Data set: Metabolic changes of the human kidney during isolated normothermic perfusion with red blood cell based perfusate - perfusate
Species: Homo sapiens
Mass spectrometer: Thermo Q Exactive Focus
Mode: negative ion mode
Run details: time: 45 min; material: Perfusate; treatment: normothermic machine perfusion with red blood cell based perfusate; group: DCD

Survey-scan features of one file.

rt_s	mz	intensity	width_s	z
217	159.939	5.1e5	109	-
218	150.025	2.2e6	31	-
218	160.935	1.8e6	33	-
221	165.019	1.1e6	37	1
224	146.046	4.0e5	69	1
225	131.071	6.3e6	23	1
225	135.971	3.9e5	104	-
225	261.087	3.2e5	25	-
232	135.895	1.8e6	54	-
232	137.892	4.5e5	53	1
232	134.895	1.8e7	136	-
232	136.892	5.2e6	136	-
233	175.047	4.6e5	32	1
233	132.900	1.0e6	59	-
240	112.052	1.8e7	32	1
240	119.947	4.6e5	62	-
245	146.966	2.3e6	82	-
255	178.051	1.9e6	52	-
274	194.906	9.3e5	79	-
291	133.077	4.3e5	339	-
297	267.074	4.6e5	46	-
320	89.047	3.1e5	3	-
321	89.002	3.2e5	7	-
324	89.047	3.2e5	1	-
325	146.983	5.0e5	74	-
326	89.002	3.5e5	3	-
327	171.027	1.0e6	69	-
327	89.046	3.3e5	2	-
328	179.056	3.8e6	41	-
330	91.031	3.1e5	47	-
330	288.986	3.2e5	40	-
331	376.110	5.0e5	50	-
331	185.012	4.2e5	52	-
331	92.034	3.9e6	49	-
331	89.024	1.1e8	49	1
332	201.038	2.1e6	43	-
332	186.046	7.9e6	42	-
332	189.055	4.6e5	38	-
334	115.021	3.6e5	54	-
336	89.047	3.6e5	5	1
